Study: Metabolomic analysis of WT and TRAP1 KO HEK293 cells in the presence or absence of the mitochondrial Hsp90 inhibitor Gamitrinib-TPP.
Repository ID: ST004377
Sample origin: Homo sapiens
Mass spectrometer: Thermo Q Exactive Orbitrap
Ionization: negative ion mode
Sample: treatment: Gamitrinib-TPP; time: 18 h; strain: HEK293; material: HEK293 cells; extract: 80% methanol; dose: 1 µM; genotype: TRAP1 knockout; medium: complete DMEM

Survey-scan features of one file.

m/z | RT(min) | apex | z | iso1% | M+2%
215.022 | 10.04 | 1.8e5 | - | - | -
214.952 | 10.04 | 3.2e4 | - | - | -
221.012 | 10.04 | 3.2e4 | - | - | -
154.995 | 10.04 | 2.7e4 | - | - | -
376.071 | 10.06 | 1.9e5 | - | - | -
212.055 | 10.06 | 1.0e5 | - | - | -
219.034 | 10.06 | 9.7e4 | - | - | -
458.075 | 10.06 | 6.1e4 | - | - | -
398.053 | 10.06 | 5.8e4 | - | - | -
215.019 | 10.06 | 5.3e4 | - | - | -
142.026 | 10.06 | 4.3e4 | - | - | -
408.162 | 10.06 | 4.0e4 | - | - | -
119.039 | 10.06 | 3.7e4 | - | - | -
347.075 | 10.06 | 3.2e4 | - | - | -
318.029 | 10.06 | 2.8e4 | - | - | -
135.045 | 10.08 | 1.3e5 | - | - | -
234.047 | 10.08 | 1.2e5 | - | - | -
316.050 | 10.08 | 1.2e5 | - | - | -
95.976 | 10.08 | 5.7e4 | - | - | -
332.024 | 10.08 | 4.6e4 | - | - | -
392.046 | 10.08 | 4.6e4 | - | - | -
139.985 | 10.08 | 4.4e4 | - | - | -
178.993 | 10.08 | 4.3e4 | - | - | -
220.083 | 10.08 | 3.7e4 | - | - | -
159.030 | 10.08 | 3.1e4 | - | - | -
202.083 | 10.08 | 2.7e4 | - | - | -
190.072 | 10.10 | 2.4e5 | - | - | -
179.064 | 10.10 | 1.4e5 | - | - | -
308.099 | 10.10 | 1.2e5 | - | - | -
211.084 | 10.10 | 7.0e4 | - | - | -
387.099 | 10.10 | 6.5e4 | - | - | -
198.050 | 10.10 | 6.3e4 | - | - | -
119.039 | 10.10 | 5.2e4 | - | - | -
244.056 | 10.10 | 4.9e4 | - | - | -
214.949 | 10.10 | 4.4e4 | - | - | -
436.081 | 10.10 | 4.3e4 | - | - | -
403.072 | 10.10 | 4.2e4 | - | - | -
274.040 | 10.10 | 4.2e4 | - | - | -
398.119 | 10.10 | 3.6e4 | - | - | -
265.148 | 10.10 | 3.3e4 | - | - | -
209.067 | 10.10 | 3.1e4 | - | - | -
173.046 | 10.10 | 3.0e4 | - | - | -
217.108 | 10.10 | 2.9e4 | - | - | -
169.051 | 10.10 | 2.7e4 | - | - | -
95.014 | 10.12 | 2.1e5 | - | - | -
463.094 | 10.12 | 1.9e5 | 1 | 20 | -
132.030 | 10.12 | 1.4e5 | - | - | -
447.120 | 10.12 | 1.3e5 | - | - | -
179.049 | 10.12 | 1.2e5 | - | - | -
305.096 | 10.12 | 1.0e5 | - | - | -
190.018 | 10.12 | 9.9e4 | - | - | -
99.045 | 10.12 | 8.7e4 | - | - | -
518.168 | 10.12 | 8.0e4 | - | - | -
241.082 | 10.12 | 6.9e4 | - | - | -
260.981 | 10.12 | 3.9e4 | - | - | -
273.121 | 10.12 | 3.9e4 | - | - | -
392.129 | 10.12 | 3.9e4 | - | - | -
401.076 | 10.12 | 3.8e4 | - | - | -
370.054 | 10.12 | 3.6e4 | - | - | -
417.188 | 10.12 | 3.3e4 | - | - | -
203.104 | 10.12 | 3.2e4 | - | - | -
207.051 | 10.12 | 2.9e4 | - | - | -
365.117 | 10.14 | 2.8e5 | 1 | 11 | -
188.021 | 10.14 | 2.8e5 | - | - | -
228.039 | 10.14 | 1.6e5 | - | - | -
152.044 | 10.14 | 1.6e5 | - | - | -
162.041 | 10.14 | 1.2e5 | - | - | -
349.162 | 10.14 | 8.2e4 | - | - | -
304.028 | 10.14 | 6.5e4 | - | - | -
288.051 | 10.14 | 5.9e4 | - | - | -
381.091 | 10.14 | 5.5e4 | - | - | -
142.026 | 10.14 | 4.2e4 | - | - | -
545.252 | 10.14 | 4.0e4 | - | - | -
458.147 | 10.14 | 4.0e4 | - | - | -
245.114 | 10.14 | 4.0e4 | - | - | -
529.123 | 10.14 | 3.9e4 | - | - | -
81.035 | 10.14 | 3.5e4 | - | - | -
270.024 | 10.14 | 3.3e4 | - | - | -
114.936 | 10.14 | 2.9e4 | - | - | -
302.101 | 10.14 | 2.4e4 | - | - | -
72.009 | 10.16 | 2.3e5 | - | - | -
361.007 | 10.16 | 2.0e5 | 1 | 15 | -
360.011 | 10.16 | 5.9e4 | - | - | -
127.004 | 10.16 | 3.8e4 | - | - | -
284.111 | 10.16 | 3.7e4 | - | - | -
290.088 | 10.18 | 2.0e5 | - | - | -
112.052 | 10.18 | 1.4e5 | - | - | -
299.088 | 10.18 | 1.4e5 | - | - | -
282.034 | 10.18 | 1.2e5 | - | - | -
311.110 | 10.18 | 1.2e5 | - | - | -
97.030 | 10.18 | 8.0e4 | - | - | -
452.140 | 10.18 | 7.3e4 | - | - | -
341.072 | 10.18 | 6.6e4 | - | - | -
392.201 | 10.18 | 5.9e4 | - | - | -
462.097 | 10.18 | 4.6e4 | - | - | -
567.236 | 10.18 | 3.9e4 | - | - | -
341.150 | 10.18 | 3.4e4 | - | - | -
267.072 | 10.18 | 3.3e4 | - | - | -
107.035 | 10.18 | 3.1e4 | - | - | -
261.132 | 10.20 | 1.2e5 | - | - | -
589.219 | 10.20 | 9.2e4 | - | - | -
342.119 | 10.20 | 7.0e4 | - | - | -
222.062 | 10.20 | 6.6e4 | - | - | -
133.014 | 10.20 | 3.7e4 | - | - | -
181.060 | 10.22 | 2.8e5 | - | - | -
131.046 | 10.22 | 2.1e5 | - | - | -
387.165 | 10.22 | 1.1e5 | - | - | -
242.080 | 10.22 | 9.5e4 | - | - | -
131.059 | 10.22 | 8.4e4 | - | - | -
83.014 | 10.22 | 8.1e4 | - | - | -
205.052 | 10.22 | 7.7e4 | - | - | -
221.025 | 10.22 | 7.0e4 | - | - | -
166.039 | 10.22 | 4.7e4 | - | - | -
171.041 | 10.22 | 4.0e4 | - | - | -
298.246 | 10.22 | 2.7e4 | - | - | -
323.079 | 10.24 | 1.5e5 | - | - | -
140.986 | 10.24 | 1.3e5 | - | - | -
118.017 | 10.24 | 1.0e5 | - | - | -
546.173 | 10.24 | 8.4e4 | - | - | -
269.088 | 10.24 | 7.5e4 | - | - | -
577.207 | 10.24 | 6.4e4 | - | - | -
322.084 | 10.24 | 5.9e4 | - | - | -
154.051 | 10.24 | 5.7e4 | - | - | -
142.026 | 10.24 | 5.0e4 | - | - | -
182.046 | 10.24 | 3.4e4 | - | - | -
122.033 | 10.24 | 3.2e4 | - | - | -
424.154 | 10.26 | 2.4e5 | - | - | -
298.100 | 10.26 | 1.8e5 | - | - | -
118.045 | 10.26 | 1.5e5 | - | - | -
250.021 | 10.26 | 1.0e5 | - | - | -
124.004 | 10.26 | 8.9e4 | - | - | -
91.029 | 10.26 | 8.6e4 | - | - | -
118.044 | 10.26 | 6.2e4 | - | - | -
440.127 | 10.26 | 5.2e4 | - | - | -
147.030 | 10.26 | 5.1e4 | - | - | -
329.061 | 10.26 | 4.5e4 | - | - | -
152.035 | 10.26 | 3.9e4 | - | - | -
144.041 | 10.26 | 3.6e4 | - | - | -
168.030 | 10.26 | 3.4e4 | - | - | -
306.100 | 10.28 | 2.9e5 | - | - | -
203.029 | 10.28 | 8.9e4 | - | - | -
305.104 | 10.28 | 8.6e4 | - | - | -
293.084 | 10.28 | 6.2e4 | - | - | -
215.092 | 10.28 | 4.6e4 | - | - | -
159.041 | 10.28 | 3.6e4 | - | - | -
353.106 | 10.30 | 2.5e5 | - | - | -
412.143 | 10.30 | 1.5e5 | - | - | -
287.077 | 10.30 | 1.1e5 | - | - | -
118.086 | 10.30 | 1.1e5 | - | - | -
158.043 | 10.30 | 1.0e5 | - | - | -
118.058 | 10.30 | 1.0e5 | - | - | -
74.530 | 10.30 | 9.4e4 | - | - | -
506.156 | 10.30 | 5.4e4 | - | - | -
858.944 | 10.30 | 3.7e4 | - | - | -
119.048 | 10.32 | 1.8e5 | - | - | -
102.028 | 10.32 | 1.3e5 | - | - | -
186.038 | 10.32 | 6.7e4 | - | - | -
494.146 | 10.32 | 6.1e4 | - | - | -
202.083 | 10.32 | 5.6e4 | - | - | -
369.079 | 10.32 | 4.2e4 | - | - | -
163.050 | 10.32 | 4.1e4 | - | - | -
179.014 | 10.32 | 4.0e4 | - | - | -
520.156 | 10.32 | 3.8e4 | - | - | -
307.140 | 10.32 | 3.6e4 | - | - | -
375.088 | 10.32 | 2.8e4 | - | - | -
202.033 | 10.32 | 2.8e4 | - | - | -
268.104 | 10.34 | 2.4e5 | - | - | -
307.114 | 10.34 | 2.3e5 | - | - | -
154.087 | 10.34 | 1.3e5 | - | - | -
276.040 | 10.34 | 8.9e4 | - | - | -
191.067 | 10.34 | 7.9e4 | - | - | -
435.108 | 10.34 | 7.3e4 | - | - | -
128.055 | 10.34 | 4.2e4 | - | - | -
176.010 | 10.36 | 2.7e5 | - | - | -
178.007 | 10.36 | 9.2e4 | - | - | -
162.077 | 10.36 | 3.2e4 | - | - | -
139.040 | 10.36 | 3.1e4 | - | - | -
155.021 | 10.36 | 2.6e4 | - | - | -
156.001 | 10.38 | 2.9e5 | - | - | -
156.999 | 10.38 | 2.0e5 | - | - | -
341.094 | 10.38 | 1.9e5 | - | - | -
137.036 | 10.38 | 1.4e5 | - | - | -
155.059 | 10.38 | 1.4e5 | - | - | -
216.028 | 10.38 | 1.4e5 | - | - | -
118.084 | 10.38 | 9.3e4 | - | - | -
221.067 | 10.38 | 8.7e4 | - | - | -
222.036 | 10.38 | 7.1e4 | - | - | -
214.039 | 10.38 | 6.9e4 | - | - | -
281.073 | 10.38 | 6.6e4 | - | - | -
275.065 | 10.38 | 6.5e4 | - | - | -
304.039 | 10.38 | 6.2e4 | - | - | -
238.010 | 10.38 | 6.1e4 | - | - | -
298.032 | 10.38 | 5.8e4 | - | - | -
400.131 | 10.38 | 5.3e4 | - | - | -
118.059 | 10.38 | 4.7e4 | - | - | -
430.156 | 10.38 | 4.5e4 | - | - | -
216.013 | 10.38 | 4.5e4 | - | - | -
119.031 | 10.38 | 3.8e4 | - | - | -
239.040 | 10.38 | 3.1e4 | - | - | -
170.043 | 10.40 | 1.2e5 | - | - | -
423.097 | 10.40 | 7.6e4 | - | - | -
187.061 | 10.40 | 5.3e4 | - | - | -
376.091 | 10.40 | 4.4e4 | - | - | -
363.076 | 10.40 | 4.2e4 | - | - | -
172.098 | 10.40 | 3.7e4 | - | - | -
320.013 | 10.40 | 3.7e4 | - | - | -
184.028 | 10.40 | 3.4e4 | - | - | -
159.103 | 10.40 | 3.3e4 | - | - | -
170.997 | 10.42 | 1.7e5 | - | - | -
364.060 | 10.42 | 1.2e5 | - | - | -
331.113 | 10.42 | 1.1e5 | - | - | -
182.032 | 10.42 | 9.4e4 | - | - | -
154.069 | 10.42 | 8.8e4 | - | - | -
263.114 | 10.42 | 6.8e4 | - | - | -
189.077 | 10.42 | 5.8e4 | - | - | -
377.106 | 10.42 | 5.8e4 | - | - | -
176.044 | 10.42 | 5.5e4 | - | - | -
191.056 | 10.42 | 5.0e4 | - | - | -
88.988 | 10.42 | 3.9e4 | - | - | -
155.009 | 10.42 | 3.6e4 | - | - | -
277.059 | 10.42 | 3.5e4 | - | - | -
115.007 | 10.42 | 3.4e4 | - | - | -
139.999 | 10.42 | 3.1e4 | - | - | -
380.034 | 10.42 | 2.9e4 | - | - | -
110.072 | 10.42 | 2.8e4 | - | - | -
357.068 | 10.42 | 2.7e4 | - | - | -
136.991 | 10.44 | 1.9e5 | - | - | -
249.053 | 10.44 | 1.6e5 | - | - | -
211.001 | 10.44 | 1.3e5 | - | - | -
328.027 | 10.44 | 9.3e4 | - | - | -
293.016 | 10.44 | 8.7e4 | - | - | -
369.994 | 10.44 | 8.4e4 | - | - | -
294.013 | 10.44 | 8.0e4 | - | - | -
285.064 | 10.44 | 7.4e4 | - | - | -
166.014 | 10.44 | 4.9e4 | - | - | -
258.047 | 10.44 | 4.4e4 | - | - | -
318.068 | 10.44 | 4.4e4 | - | - | -
325.184 | 10.44 | 4.0e4 | - | - | -
196.028 | 10.44 | 3.5e4 | - | - | -
140.047 | 10.44 | 3.0e4 | - | - | -
136.007 | 10.44 | 2.8e4 | - | - | -
265.048 | 10.46 | 2.5e5 | - | - | -
154.947 | 10.46 | 1.8e5 | - | - | -
157.006 | 10.46 | 7.4e4 | - | - | -
272.019 | 10.46 | 6.2e4 | - | - | -
331.056 | 10.46 | 5.9e4 | - | - | -
233.978 | 10.46 | 4.6e4 | - | - | -
202.072 | 10.46 | 4.1e4 | - | - | -
155.009 | 10.46 | 3.8e4 | - | - | -
234.976 | 10.46 | 3.2e4 | - | - | -
164.035 | 10.46 | 3.1e4 | - | - | -
258.013 | 10.46 | 3.0e4 | - | - | -
301.059 | 10.48 | 1.9e5 | - | - | -
235.954 | 10.48 | 1.8e5 | - | - | -
255.009 | 10.48 | 1.8e5 | - | - | -
281.978 | 10.48 | 1.3e5 | - | - | -
288.014 | 10.48 | 7.3e4 | - | - | -
254.961 | 10.48 | 7.0e4 | - | - | -
141.012 | 10.48 | 5.5e4 | - | - | -
313.931 | 10.48 | 3.9e4 | - | - | -
164.000 | 10.48 | 3.0e4 | - | - | -
113.061 | 10.48 | 3.0e4 | - | - | -
165.971 | 10.50 | 1.7e5 | - | - | -
212.021 | 10.50 | 1.4e5 | - | - | -
268.902 | 10.50 | 7.6e4 | - | - | -
208.985 | 10.50 | 5.1e4 | - | - | -
167.968 | 10.50 | 4.7e4 | - | - | -
151.051 | 10.50 | 4.0e4 | - | - | -
194.906 | 10.52 | 2.6e5 | - | - | -
292.036 | 10.52 | 1.4e5 | - | - | -
155.071 | 10.52 | 7.7e4 | - | - | -
293.010 | 10.52 | 6.4e4 | - | - | -
298.972 | 10.52 | 5.6e4 | - | - | -
215.018 | 10.52 | 4.9e4 | - | - | -
341.109 | 10.52 | 4.6e4 | - | - | -
215.050 | 10.52 | 3.9e4 | - | - | -
159.030 | 10.52 | 3.2e4 | - | - | -
279.077 | 10.54 | 1.8e5 | - | - | -
241.922 | 10.54 | 1.4e5 | - | - | -
388.918 | 10.54 | 9.9e4 | - | - | -
159.066 | 10.54 | 9.1e4 | - | - | -
299.969 | 10.54 | 6.7e4 | - | - | -
215.047 | 10.54 | 6.2e4 | - | - | -
140.072 | 10.54 | 5.6e4 | - | - | -
402.006 | 10.54 | 5.4e4 | - | - | -
444.880 | 10.54 | 4.8e4 | - | - | -
446.877 | 10.54 | 4.7e4 | - | - | -
114.936 | 10.54 | 2.8e4 | - | - | -
466.124 | 10.56 | 2.7e5 | - | - | -
239.925 | 10.56 | 2.4e5 | - | - | -
405.119 | 10.56 | 1.8e5 | - | - | -
165.019 | 10.56 | 1.3e5 | - | - | -
330.959 | 10.56 | 1.2e5 | - | - | -
521.033 | 10.56 | 1.2e5 | - | - | -
475.959 | 10.56 | 1.1e5 | - | - | -
299.880 | 10.56 | 1.1e5 | - | - | -
477.956 | 10.56 | 7.1e4 | - | - | -
170.833 | 10.56 | 6.8e4 | - | - | -
401.130 | 10.56 | 6.0e4 | - | - | -
433.974 | 10.56 | 5.6e4 | - | - | -
233.103 | 10.56 | 5.2e4 | - | - | -
176.981 | 10.56 | 4.3e4 | - | - | -
154.881 | 10.56 | 4.1e4 | - | - | -
168.836 | 10.56 | 3.7e4 | - | - | -
325.125 | 10.56 | 3.1e4 | - | - | -
190.039 | 10.58 | 2.2e5 | - | - | -
321.003 | 10.58 | 1.6e5 | - | - | -
197.940 | 10.58 | 1.6e5 | - | - | -
318.011 | 10.58 | 1.5e5 | - | - | -
347.075 | 10.58 | 1.5e5 | - | - | -
216.088 | 10.58 | 1.3e5 | - | - | -
360.087 | 10.58 | 1.3e5 | - | - | -
232.065 | 10.58 | 1.0e5 | - | - | -
161.057 | 10.58 | 8.5e4 | - | - | -
192.036 | 10.58 | 8.2e4 | - | - | -
312.999 | 10.58 | 5.5e4 | - | - | -
198.017 | 10.58 | 5.3e4 | - | - | -
136.052 | 10.58 | 4.9e4 | - | - | -
185.959 | 10.58 | 4.9e4 | - | - | -
152.046 | 10.58 | 4.1e4 | - | - | -
580.974 | 10.58 | 4.0e4 | - | - | -
406.902 | 10.60 | 1.8e5 | - | - | -
124.013 | 10.60 | 1.6e5 | - | - | -
110.008 | 10.60 | 1.4e5 | - | - | -
302.082 | 10.60 | 1.4e5 | - | - | -
154.028 | 10.60 | 1.3e5 | - | - | -
414.876 | 10.60 | 1.2e5 | - | - | -
208.924 | 10.60 | 1.1e5 | - | - | -
212.936 | 10.60 | 9.4e4 | - | - | -
289.909 | 10.60 | 7.9e4 | - | - | -
194.049 | 10.60 | 7.6e4 | - | - | -
233.924 | 10.60 | 7.6e4 | - | - | -
380.085 | 10.60 | 7.1e4 | - | - | -
366.886 | 10.60 | 5.6e4 | - | - | -
194.059 | 10.60 | 5.0e4 | - | - | -
209.939 | 10.60 | 4.9e4 | - | - | -
290.906 | 10.60 | 4.6e4 | - | - | -
132.886 | 10.62 | 2.3e5 | - | - | -
128.055 | 10.62 | 1.8e5 | - | - | -
346.891 | 10.62 | 1.7e5 | - | - | -
123.971 | 10.62 | 1.5e5 | - | - | -
124.001 | 10.62 | 9.9e4 | - | - | -
348.888 | 10.62 | 8.7e4 | - | - | -
236.114 | 10.62 | 8.7e4 | - | - | -
263.097 | 10.62 | 5.5e4 | - | - | -
199.937 | 10.62 | 5.0e4 | - | - | -
128.072 | 10.62 | 3.7e4 | - | - | -
146.069 | 10.64 | 1.9e5 | - | - | -
144.870 | 10.64 | 1.9e5 | - | - | -
127.006 | 10.64 | 1.2e5 | - | - | -
109.016 | 10.64 | 7.5e4 | - | - | -
328.925 | 10.64 | 7.2e4 | - | - | -
182.969 | 10.64 | 5.7e4 | - | - | -
286.880 | 10.64 | 5.5e4 | - | - | -
91.967 | 10.64 | 5.2e4 | - | - | -
152.937 | 10.64 | 5.0e4 | - | - | -
170.911 | 10.64 | 4.9e4 | - | - | -
197.973 | 10.66 | 2.6e5 | - | - | -
146.866 | 10.66 | 2.0e5 | - | - | -
440.872 | 10.66 | 1.9e5 | 1 | 37 | -
248.979 | 10.66 | 1.4e5 | - | - | -
125.946 | 10.66 | 1.4e5 | - | - | -
356.983 | 10.66 | 1.2e5 | - | - | -
329.483 | 10.66 | 1.2e5 | - | - | -
277.931 | 10.66 | 1.1e5 | - | - | -
328.484 | 10.66 | 1.0e5 | - | - | -
355.984 | 10.66 | 9.7e4 | - | - | -
250.976 | 10.66 | 8.7e4 | - | - | -
288.067 | 10.66 | 8.4e4 | - | - | -
484.880 | 10.66 | 7.5e4 | - | - | -
106.923 | 10.66 | 7.5e4 | - | - | -
256.935 | 10.66 | 6.5e4 | - | - | -
80.975 | 10.68 | 2.3e5 | - | - | -
108.902 | 10.68 | 2.1e5 | - | - | -
159.984 | 10.68 | 2.0e5 | - | - | -
144.970 | 10.68 | 1.9e5 | - | - | -
257.925 | 10.68 | 1.8e5 | - | - | -
303.980 | 10.68 | 8.5e4 | - | - | -
125.004 | 10.70 | 2.8e5 | - | - | -
82.972 | 10.70 | 1.5e5 | - | - | -
301.983 | 10.70 | 1.2e5 | - | - | -
123.949 | 10.70 | 1.1e5 | - | - | -
124.015 | 10.70 | 1.1e5 | - | - | -
144.992 | 10.70 | 9.7e4 | - | - | -
381.905 | 10.70 | 8.9e4 | - | - | -
354.986 | 10.70 | 8.3e4 | - | - | -
278.929 | 10.70 | 7.6e4 | - | - | -
462.989 | 10.70 | 7.0e4 | - | - | -
382.902 | 10.70 | 3.5e4 | - | - | -
356.915 | 10.72 | 2.6e5 | 1 | 33 | 52
89.970 | 10.72 | 2.5e5 | - | - | -
273.000 | 10.72 | 2.3e5 | - | - | -
275.935 | 10.72 | 1.8e5 | - | - | -
543.015 | 10.72 | 1.7e5 | - | - | -
384.077 | 10.72 | 1.5e5 | - | - | -
564.999 | 10.72 | 1.4e5 | - | - | -
330.481 | 10.72 | 1.3e5 | - | - | -
436.889 | 10.72 | 1.3e5 | - | - | -
433.896 | 10.72 | 1.3e5 | - | - | -
439.876 | 10.72 | 1.2e5 | - | - | -
